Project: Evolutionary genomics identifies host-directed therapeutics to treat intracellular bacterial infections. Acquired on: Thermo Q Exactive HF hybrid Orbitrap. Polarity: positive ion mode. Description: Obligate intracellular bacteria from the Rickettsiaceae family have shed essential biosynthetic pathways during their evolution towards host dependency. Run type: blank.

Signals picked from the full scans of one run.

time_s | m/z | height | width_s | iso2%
400 | 459.354 | 2.2e5 | 5 | -
400 | 518.455 | 1.8e5 | 4 | -
400 | 228.196 | 1.6e5 | 10 | -
400 | 436.342 | 1.3e5 | 16 | -
400 | 549.487 | 1.3e5 | 9 | -
400 | 736.645 | 1.3e5 | 3 | -
400 | 750.661 | 9.9e4 | 4 | -
400 | 305.157 | 9.2e4 | 20 | -
400 | 601.472 | 8.3e4 | 12 | -
400 | 727.506 | 8.2e4 | 10 | -
400 | 688.521 | 8.1e4 | 4 | -
401 | 282.279 | 5.7e5 | 6 | -
401 | 239.225 | 2.1e5 | 24 | -
401 | 329.247 | 2.1e5 | 7 | -
401 | 668.499 | 2.0e5 | 5 | -
401 | 423.283 | 1.9e5 | 4 | -
401 | 513.420 | 1.3e5 | 12 | -
401 | 565.322 | 1.3e5 | 6 | -
401 | 315.231 | 1.1e5 | 7 | -
401 | 706.635 | 1.1e5 | 6 | -
401 | 460.358 | 1.1e5 | 3 | -
401 | 309.326 | 1.0e5 | 5 | -
401 | 310.310 | 4.3e5 | 5 | -
401 | 603.522 | 3.7e5 | 6 | 31
401 | 695.520 | 3.4e5 | 4 | -
401 | 376.233 | 2.5e5 | 35 | -
401 | 663.523 | 1.4e5 | 6 | -
401 | 797.455 | 9.4e4 | 3 | -
401 | 557.446 | 8.9e4 | 26 | -
401 | 301.147 | 8.1e4 | 19 | -
401 | 609.605 | 4.5e5 | 6 | -
401 | 1198.091 | 2.8e5 | 4 | -
401 | 1175.100 | 2.3e5 | 4 | -
401 | 678.528 | 2.2e5 | 4 | -
401 | 354.337 | 1.3e5 | 47 | -
401 | 562.403 | 1.3e5 | 6 | -
401 | 346.333 | 1.2e5 | 4 | -
401 | 414.268 | 1.1e5 | 16 | -
401 | 312.217 | 1.0e5 | 8 | -
401 | 281.295 | 9.3e4 | 6 | -
401 | 422.384 | 9.0e4 | 13 | -
401 | 327.337 | 8.7e4 | 5 | -
401 | 328.321 | 7.8e4 | 6 | -
402 | 626.513 | 4.1e5 | 4 | -
402 | 548.504 | 2.9e5 | 3 | -
402 | 609.533 | 2.7e5 | 5 | -
402 | 689.679 | 1.7e5 | 1 | -
402 | 794.585 | 1.5e5 | 5 | -
402 | 576.418 | 1.4e5 | 5 | -
402 | 680.703 | 1.3e5 | 5 | -
402 | 682.682 | 1.1e5 | 7 | -
402 | 753.477 | 1.0e5 | 5 | -
402 | 335.125 | 9.1e4 | 15 | -
402 | 299.258 | 9.1e4 | 7 | -
402 | 415.317 | 8.4e4 | 21 | -
402 | 774.637 | 4.3e5 | 5 | -
402 | 301.793 | 3.6e5 | 3 | -
402 | 570.547 | 1.9e5 | 5 | -
402 | 626.648 | 1.6e5 | 6 | -
402 | 669.503 | 9.8e4 | 5 | -
402 | 228.069 | 9.6e4 | 16 | -
402 | 435.395 | 9.2e4 | 7 | -
402 | 640.635 | 8.6e4 | 7 | -
403 | 692.619 | 1.3e5 | 7 | -
403 | 398.187 | 1.0e5 | 11 | -
403 | 738.552 | 9.4e4 | 3 | -
403 | 502.422 | 9.2e4 | 11 | -
403 | 226.180 | 8.8e4 | 41 | -
403 | 441.210 | 8.6e4 | 6 | -
403 | 355.248 | 8.4e4 | 6 | -
403 | 443.335 | 8.2e4 | 11 | -
403 | 569.433 | 8.0e4 | 4 | -
404 | 618.546 | 7.8e4 | 8 | -
404 | 679.431 | 7.7e4 | 6 | -
404 | 410.348 | 1.2e5 | 10 | -
404 | 354.161 | 1.2e5 | 24 | -
404 | 823.470 | 1.1e5 | 6 | -
404 | 393.298 | 8.7e4 | 9 | -
405 | 301.797 | 1.4e5 | 3 | -
405 | 795.439 | 1.3e5 | 5 | -
405 | 309.131 | 1.2e5 | 24 | -
405 | 622.650 | 1.2e5 | 4 | -
405 | 800.395 | 8.9e4 | 4 | -
405 | 329.157 | 1.7e5 | 23 | -
406 | 1146.327 | 1.5e5 | 5 | -
406 | 701.410 | 9.0e4 | 11 | -
406 | 385.293 | 8.0e4 | 9 | -
407 | 1188.355 | 1.4e5 | 4 | 69
407 | 1147.328 | 1.7e5 | 4 | 65
407 | 1187.354 | 1.2e5 | 5 | -
407 | 557.446 | 8.4e4 | 11 | -
407 | 596.591 | 9.5e4 | 4 | -
408 | 828.693 | 1.3e5 | 4 | -
408 | 343.262 | 1.2e5 | 23 | -
408 | 690.626 | 7.9e4 | 4 | -
408 | 620.562 | 2.9e5 | 5 | 18
408 | 273.167 | 1.1e5 | 26 | -
408 | 332.291 | 2.7e5 | 23 | -
408 | 634.578 | 2.3e5 | 5 | -
409 | 533.457 | 3.4e5 | 5 | -
